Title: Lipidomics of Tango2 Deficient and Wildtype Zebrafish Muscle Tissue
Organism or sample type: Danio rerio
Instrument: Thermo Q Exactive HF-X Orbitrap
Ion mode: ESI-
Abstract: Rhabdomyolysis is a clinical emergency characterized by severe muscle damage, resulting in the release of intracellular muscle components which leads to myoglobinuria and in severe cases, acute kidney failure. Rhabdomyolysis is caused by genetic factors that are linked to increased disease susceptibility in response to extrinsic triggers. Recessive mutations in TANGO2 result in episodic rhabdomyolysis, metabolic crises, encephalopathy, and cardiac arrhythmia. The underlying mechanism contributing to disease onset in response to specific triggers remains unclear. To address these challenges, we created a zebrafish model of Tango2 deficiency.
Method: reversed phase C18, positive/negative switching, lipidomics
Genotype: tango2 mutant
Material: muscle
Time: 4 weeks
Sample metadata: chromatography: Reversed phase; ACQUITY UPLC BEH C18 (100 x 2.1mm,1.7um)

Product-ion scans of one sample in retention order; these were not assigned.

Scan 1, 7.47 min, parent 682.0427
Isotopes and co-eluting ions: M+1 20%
51.058(390); 143.011(2001); 188.119(413); 213.015(3748); 218.960(963); 218.986(980); 223.149(422); 229.009(771); 239.012(498); 267.775(417); 289.278(458); 290.704(403); 379.366(471); 452.967(635); 453.034(10000); 650.049(882); 682.041(5000)

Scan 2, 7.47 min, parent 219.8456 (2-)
125.872(192); 160.842(6382); 184.877(137); 201.835(224); 202.888(140); 219.845(10000)

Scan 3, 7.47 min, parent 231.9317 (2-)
84.938(2222); 99.925(9839); 100.933(3608); 113.941(1340); 115.920(6177); 116.928(4617); 127.870(2939); 129.935(3167); 142.944(3708); 143.952(4661); 144.923(2666); 147.946(1635); 157.931(1141); 175.941(10000); 186.934(4702); 187.942(6909); 218.662(1700); 218.925(993)

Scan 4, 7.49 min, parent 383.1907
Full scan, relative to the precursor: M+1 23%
73.028(326); 83.049(801); 84.937(967); 99.925(5234); 100.926(369); 100.932(1567); 115.920(1927); 116.928(10000); 125.160(325); 218.151(1508); 322.992(432); 337.349(641); 339.199(468); 342.984(417); 353.179(375); 362.991(865); 365.304(320); 383.190(9976)

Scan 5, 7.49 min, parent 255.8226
217.850(202); 219.845(10000)

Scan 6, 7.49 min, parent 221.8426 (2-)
127.869(112); 162.839(4702); 176.837(306); 203.832(259); 204.884(108); 218.914(99); 221.842(10000)

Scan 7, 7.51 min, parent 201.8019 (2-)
141.867(255); 159.893(866); 164.836(10000); 166.833(3064); 201.802(8521); 219.846(339)

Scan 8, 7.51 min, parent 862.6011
60.928(10000); 60.937(3187); 190.172(3538); 213.015(8609); 225.248(3042); 301.707(5888); 702.300(5533)

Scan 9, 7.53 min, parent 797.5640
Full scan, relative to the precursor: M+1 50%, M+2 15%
60.908(554); 60.911(799); 126.071(511); 209.895(614); 215.093(7930); 265.938(498); 283.265(10000); 331.685(550); 439.324(544); 513.290(955); 519.856(542); 797.558(5259)

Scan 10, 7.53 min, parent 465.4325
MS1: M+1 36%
51.903(96); 52.967(101); 60.927(127); 60.930(145); 74.933(105); 96.959(180); 125.872(156); 129.896(105); 146.937(164); 160.843(99); 161.196(98); 210.791(113); 410.967(103); 465.432(10000)

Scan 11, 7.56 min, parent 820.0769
60.927(2505); 72.006(1111); 78.958(1165); 155.077(1429); 168.043(1125); 251.203(1564); 275.202(9106); 277.218(10000); 702.366(1261); 736.867(1298); 820.078(8496)

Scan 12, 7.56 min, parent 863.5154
60.928(6819); 60.931(5597); 213.015(10000); 254.277(3871); 458.547(4094); 579.416(3785); 702.131(5349); 702.245(4666); 726.765(3979)

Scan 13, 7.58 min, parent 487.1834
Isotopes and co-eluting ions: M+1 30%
60.929(1807); 73.040(6655); 85.040(873); 145.994(671); 173.058(913); 173.843(615); 259.107(10000); 466.986(848); 487.183(5952)

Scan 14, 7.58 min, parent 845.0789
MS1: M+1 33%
60.928(10000); 111.074(3352); 212.890(3816); 372.724(4661); 701.316(7812); 845.076(8726)

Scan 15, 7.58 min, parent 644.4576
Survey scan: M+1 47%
60.925(842); 71.077(340); 164.836(593); 362.237(10000); 378.234(456); 644.458(593)

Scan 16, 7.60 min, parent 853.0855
59.949(1129); 60.929(2451); 78.958(5361); 83.074(919); 96.969(1649); 120.068(1313); 152.995(9624); 213.014(1824); 228.171(1227); 241.014(1713); 253.217(1892); 301.218(4241); 437.212(1492); 853.090(10000)

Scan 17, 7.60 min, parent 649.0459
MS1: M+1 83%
60.928(367); 213.015(327); 301.709(298); 322.010(151); 347.012(234); 387.024(197); 435.022(1992); 435.918(155); 580.048(199); 629.043(222); 649.046(10000)

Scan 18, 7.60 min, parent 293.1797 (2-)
60.789(263); 67.481(119); 92.995(126); 96.959(5215); 147.263(115); 165.937(112); 178.993(143); 196.247(114); 212.997(153); 215.625(1389); 233.004(224); 242.988(161); 244.982(167); 252.988(593); 264.989(182); 272.996(546); 293.180(10000)

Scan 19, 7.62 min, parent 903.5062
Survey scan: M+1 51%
73.902(706); 78.958(2612); 96.969(977); 116.962(641); 152.166(687); 152.995(1650); 215.164(10000); 219.822(713); 241.012(2734); 277.219(1342); 303.234(1294); 429.354(727); 536.553(687); 903.495(1145)

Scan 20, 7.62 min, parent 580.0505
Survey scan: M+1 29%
60.928(110); 60.931(126); 113.910(98); 125.873(91); 217.822(83); 367.035(987); 491.042(111); 511.049(103); 559.039(145); 560.045(202); 580.050(10000)

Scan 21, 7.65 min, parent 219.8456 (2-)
129.867(172); 143.898(63); 158.885(63); 159.894(115); 160.842(1393); 161.857(56); 166.866(55); 184.876(109); 201.834(137); 201.879(95); 202.887(185); 215.841(210); 215.866(56); 219.846(10000)

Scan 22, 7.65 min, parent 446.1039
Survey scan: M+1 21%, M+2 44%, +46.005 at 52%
60.930(240); 160.842(341); 162.839(10000); 446.104(4148)

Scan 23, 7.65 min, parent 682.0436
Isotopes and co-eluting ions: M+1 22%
125.096(720); 143.011(1619); 213.014(3860); 215.864(4678); 272.123(461); 301.702(735); 371.011(423); 378.451(425); 453.034(10000); 453.105(561); 650.053(680); 682.042(4443)

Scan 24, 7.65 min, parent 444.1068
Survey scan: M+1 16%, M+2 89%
60.928(253); 160.842(10000); 162.839(486); 409.137(324); 444.107(3184)

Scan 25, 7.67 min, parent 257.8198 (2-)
219.846(4629); 221.843(10000); 257.819(316)

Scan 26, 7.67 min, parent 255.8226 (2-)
219.846(10000)

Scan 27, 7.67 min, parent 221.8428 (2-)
145.899(73); 154.992(53); 161.893(84); 162.839(1853); 176.837(251); 177.035(74); 184.878(71); 186.872(91); 201.880(59); 203.832(294); 203.876(91); 204.883(104); 218.894(119); 219.845(79); 221.843(10000)

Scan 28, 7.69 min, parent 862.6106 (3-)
216.132(10000); 216.158(4968); 301.707(2847)

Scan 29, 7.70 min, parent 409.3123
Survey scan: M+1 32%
60.025(113); 109.915(99); 125.872(149); 126.880(150); 138.996(108); 154.922(108); 218.746(115); 340.985(130); 388.994(161); 409.312(10000)

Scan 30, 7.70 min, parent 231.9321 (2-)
84.938(2384); 99.925(9429); 100.933(3604); 113.940(1117); 115.920(7202); 116.928(4849); 127.870(5898); 129.936(3550); 142.944(3418); 143.951(4634); 144.923(2837); 147.947(1407); 157.931(1233); 159.860(1652); 175.941(10000); 186.934(5176); 187.942(6387); 218.655(2460)

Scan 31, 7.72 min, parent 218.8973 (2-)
60.928(1199); 104.995(784); 118.558(717); 129.866(1389); 132.990(1115); 143.899(711); 158.892(1246); 160.842(10000); 170.987(2691); 174.989(4967); 175.037(1164); 178.993(2991); 190.993(2155); 198.982(3131); 198.999(3192); 201.835(2604); 202.887(1089); 211.065(729)

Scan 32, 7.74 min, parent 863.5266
60.928(10000); 60.932(3637); 95.118(3894); 213.013(6421); 435.024(4136); 701.635(5861); 815.623(4043)

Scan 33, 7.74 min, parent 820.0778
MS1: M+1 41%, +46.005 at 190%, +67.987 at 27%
60.928(1782); 60.931(3342); 92.071(1564); 277.216(2349); 544.701(1711); 702.246(3169); 820.080(10000)

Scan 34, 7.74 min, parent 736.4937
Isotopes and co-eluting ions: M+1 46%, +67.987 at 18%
56.070(1011); 60.926(2059); 84.052(1009); 100.911(842); 251.201(8071); 277.218(10000); 279.235(1076); 301.217(1219); 317.744(1062); 432.130(1152); 701.436(1328)

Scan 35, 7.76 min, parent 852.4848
60.931(1211); 60.963(842); 78.958(5674); 96.969(1749); 152.995(10000); 213.016(1306); 216.187(864); 257.229(867); 283.246(1078); 301.219(6055); 317.924(953); 327.236(1393); 437.211(3098); 455.221(1359); 702.321(1865)

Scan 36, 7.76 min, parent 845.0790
60.929(10000); 162.838(3228); 169.805(3584); 264.005(3130); 347.260(3381); 453.782(3269); 513.816(3704); 533.103(3931); 645.899(3367); 702.264(5615); 845.076(8291)

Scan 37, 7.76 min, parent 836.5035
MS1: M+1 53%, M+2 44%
60.929(5791); 78.958(2542); 93.994(1965); 213.169(2202); 237.992(2583); 277.218(10000); 301.219(8872); 435.497(2290); 472.449(2451); 525.630(2435); 702.168(3904)

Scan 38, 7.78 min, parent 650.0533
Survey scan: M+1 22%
54.047(411); 60.930(792); 69.997(350); 213.015(2020); 328.010(445); 387.026(391); 435.023(853); 436.029(992); 504.841(423); 535.641(414); 650.051(10000)

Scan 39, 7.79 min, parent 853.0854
60.930(2294); 78.958(6050); 96.969(1434); 102.903(934); 122.960(1019); 152.995(10000); 213.015(1315); 283.245(1091); 301.218(4702); 302.220(1134); 327.235(1025); 354.259(903); 411.268(922); 437.217(1469); 523.433(988); 702.101(1201); 702.220(1252); 853.080(6138)

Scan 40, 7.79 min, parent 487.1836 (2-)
53.502(580); 60.749(775); 60.752(1431); 66.430(532); 68.454(510); 68.913(607); 73.040(6362); 85.040(970); 94.931(513); 103.153(583); 173.059(789); 215.927(6499); 259.107(10000); 462.089(646); 466.991(1016); 487.183(5786)

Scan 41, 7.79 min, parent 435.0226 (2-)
50.964(55); 60.748(107); 60.751(92); 142.041(51); 152.995(120); 215.917(570); 301.702(70); 307.001(70); 327.008(249); 330.996(56); 347.013(147); 374.986(61); 395.000(114); 415.015(221); 435.023(10000)

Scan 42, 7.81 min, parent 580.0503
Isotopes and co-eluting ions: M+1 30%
62.916(82); 102.115(73); 170.091(86); 259.897(88); 367.037(674); 377.274(72); 471.028(92); 491.045(206); 521.444(75); 540.024(82); 559.036(193); 560.044(198); 580.050(10000)

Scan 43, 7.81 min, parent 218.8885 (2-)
60.928(1342); 60.931(1335); 126.928(1321); 129.866(1798); 132.989(1241); 154.992(2001); 157.886(1653); 160.842(8029); 170.987(4356); 174.990(10000); 175.037(1943); 178.993(5624); 184.876(1369); 190.993(3139); 198.982(5159); 199.000(7054); 201.835(2819); 202.887(1580)

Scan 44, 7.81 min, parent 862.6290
60.926(10000); 75.916(3641); 137.991(3945); 213.015(7697); 234.913(4596); 321.279(3659); 702.333(7752)

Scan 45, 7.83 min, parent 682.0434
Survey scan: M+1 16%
125.096(1974); 137.985(439); 143.011(2147); 169.935(384); 171.102(689); 175.132(428); 213.015(3899); 218.969(1932); 453.034(10000); 650.056(750); 682.045(4719)

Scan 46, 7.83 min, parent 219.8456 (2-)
60.918(73); 60.921(59); 129.866(133); 143.898(92); 159.893(115); 160.842(1005); 161.856(51); 184.876(120); 187.889(60); 201.835(272); 201.880(92); 202.887(185); 215.064(561); 219.846(10000)

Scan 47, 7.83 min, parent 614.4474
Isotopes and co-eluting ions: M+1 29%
60.929(480); 60.932(322); 87.906(309); 179.877(332); 264.999(297); 348.223(1680); 362.238(10000); 614.445(1064)

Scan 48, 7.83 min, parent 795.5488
60.927(1854); 60.930(2981); 66.892(1603); 513.289(4185); 702.493(2549); 795.541(10000)

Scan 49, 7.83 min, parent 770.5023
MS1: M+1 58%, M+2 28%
60.926(4236); 158.939(1345); 221.155(1569); 227.202(10000); 275.203(5605); 319.041(1760); 573.684(1602); 702.588(2583)

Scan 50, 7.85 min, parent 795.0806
96.959(6801); 234.213(3809); 296.074(3308); 319.825(3281); 513.292(7333); 523.870(3454); 795.078(10000)

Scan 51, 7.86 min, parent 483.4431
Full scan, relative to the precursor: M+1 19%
59.013(10000); 60.929(1248); 108.022(382); 169.859(457); 361.935(393); 422.990(441); 423.422(845); 462.990(475); 483.443(4951)

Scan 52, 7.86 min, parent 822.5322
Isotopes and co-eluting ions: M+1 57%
60.926(1175); 75.913(471); 78.958(609); 277.218(10000); 471.090(615); 702.543(1070)

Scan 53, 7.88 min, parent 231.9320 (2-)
84.938(2267); 99.925(10000); 100.933(3862); 115.920(6025); 116.928(4897); 127.869(2988); 129.936(3188); 142.944(2891); 143.952(4446); 144.923(2267); 147.947(1216); 157.931(1226); 175.941(9492); 186.934(4397); 187.942(5581); 215.024(5073); 215.050(1215); 218.924(1008)

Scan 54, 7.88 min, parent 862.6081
132.893(1886); 185.845(1469); 213.015(3576); 218.111(10000); 589.130(1790)

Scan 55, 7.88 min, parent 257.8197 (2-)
219.846(4551); 221.843(10000); 257.819(204)

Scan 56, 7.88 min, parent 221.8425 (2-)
60.582(60); 121.029(63); 145.898(55); 154.992(91); 161.893(129); 162.839(1505); 176.838(214); 177.034(60); 186.873(90); 189.889(52); 202.886(62); 203.831(237); 204.884(114); 218.896(146); 219.844(70); 221.843(10000)

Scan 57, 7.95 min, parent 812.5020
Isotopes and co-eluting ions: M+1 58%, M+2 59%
60.928(527); 60.931(788); 78.958(626); 277.218(10000); 277.251(752); 301.704(1133); 329.249(823); 336.790(508); 389.929(411); 701.571(746); 762.505(547)

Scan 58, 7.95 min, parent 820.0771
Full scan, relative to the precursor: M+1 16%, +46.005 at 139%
60.936(3232); 60.939(1594); 157.126(1345); 167.958(1556); 272.728(1415); 301.716(1403); 658.503(1453); 711.630(2991); 711.762(3174); 820.073(10000)

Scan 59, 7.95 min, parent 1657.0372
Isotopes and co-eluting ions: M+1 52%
145.030(1107); 152.995(10000); 177.074(1126); 255.604(1288); 283.241(3022); 327.233(7319); 336.497(1162); 396.885(1309); 463.225(4458); 481.240(1431); 512.053(1211); 527.943(1434); 613.814(1326); 711.790(3867); 1564.136(1611); 1621.601(1492)

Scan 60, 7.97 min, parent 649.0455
60.928(265); 60.931(315); 101.970(159); 213.014(337); 227.802(148); 347.010(238); 356.402(170); 367.016(180); 387.027(226); 391.838(146); 435.022(2081); 521.017(175); 580.045(291); 629.039(392); 649.046(10000)

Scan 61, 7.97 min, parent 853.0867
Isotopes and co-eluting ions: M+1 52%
60.929(2305); 60.932(1473); 78.958(5063); 152.995(7441); 283.244(1857); 301.219(4075); 460.096(1368); 685.844(1671); 702.295(1742); 853.089(10000)

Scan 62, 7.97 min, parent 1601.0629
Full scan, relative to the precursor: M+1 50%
116.595(560); 210.164(674); 277.218(10000); 278.219(2158); 712.574(2391); 763.512(993); 1433.630(626)

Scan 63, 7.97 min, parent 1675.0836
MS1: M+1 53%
181.737(933); 277.217(10000); 278.220(1963); 301.215(2064); 549.037(1082); 712.583(1340); 712.720(2335); 722.778(1426); 740.627(1846); 1366.691(1240); 1622.876(1267)

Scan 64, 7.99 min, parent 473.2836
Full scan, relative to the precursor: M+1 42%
60.937(273); 70.949(106); 90.050(104); 122.149(130); 205.160(323); 473.284(10000)

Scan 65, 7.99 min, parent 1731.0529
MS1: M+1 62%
152.995(8140); 175.729(673); 215.145(1311); 215.170(10000); 283.241(1527); 300.333(725); 301.660(1479); 327.234(4790); 328.236(988); 463.226(2566); 481.234(1053); 569.068(789); 710.722(837); 791.469(1285); 1345.115(789)

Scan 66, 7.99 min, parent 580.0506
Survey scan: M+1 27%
60.930(88); 60.932(170); 347.026(88); 367.035(806); 491.045(167); 559.038(183); 560.043(193); 580.050(10000)

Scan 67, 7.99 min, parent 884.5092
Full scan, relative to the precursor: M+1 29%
66.971(1035); 78.958(4192); 119.963(1118); 152.995(10000); 159.004(3179); 301.708(2418); 310.067(1276); 327.232(2373); 463.226(1626); 574.281(1924); 702.634(1726); 777.654(1334)

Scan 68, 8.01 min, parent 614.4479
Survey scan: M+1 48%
60.930(267); 79.956(281); 362.238(10000); 614.448(1136)

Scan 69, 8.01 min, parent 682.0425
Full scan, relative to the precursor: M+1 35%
52.975(392); 60.928(584); 60.931(1000); 92.995(690); 125.096(396); 134.078(421); 143.010(2240); 213.015(3721); 229.008(467); 239.010(528); 453.033(10000); 453.103(334); 650.051(777); 682.043(4932)

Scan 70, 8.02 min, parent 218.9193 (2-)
60.929(2375); 64.567(1451); 79.143(1448); 100.892(1361); 132.990(2689); 152.996(1479); 160.842(3316); 167.874(1803); 170.987(5050); 171.005(1790); 174.990(10000); 175.038(3056); 178.993(8643); 190.992(2354); 195.602(1307); 198.982(7831); 198.997(6840); 199.018(2273)

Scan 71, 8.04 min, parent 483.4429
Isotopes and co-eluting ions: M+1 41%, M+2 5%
59.013(10000); 60.929(327); 60.932(414); 301.708(438); 423.424(795); 483.443(4353)

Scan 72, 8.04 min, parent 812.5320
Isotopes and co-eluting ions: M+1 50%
59.013(1053); 60.931(2598); 78.958(2810); 85.951(746); 91.040(797); 168.043(2402); 251.086(771); 251.282(927); 257.227(2469); 277.218(10000); 301.217(8379); 303.234(7974); 387.387(871); 471.171(989); 550.910(950); 703.002(2383)

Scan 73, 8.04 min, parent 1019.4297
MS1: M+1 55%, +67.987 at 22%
73.893(4539); 78.958(8477); 152.995(8564); 238.951(4192); 301.711(6860); 327.236(8491); 370.350(4321); 595.598(4607); 604.756(5034); 642.965(4521); 668.504(4404); 703.060(10000)

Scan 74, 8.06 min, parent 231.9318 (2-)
84.938(2323); 85.945(749); 99.925(10000); 100.933(3508); 115.920(6494); 116.928(5112); 127.869(971); 129.936(3079); 142.944(3596); 143.951(4841); 144.923(2664); 147.946(1317); 157.931(1296); 175.941(9561); 186.934(4939); 187.942(6045); 218.924(1342); 218.981(891)
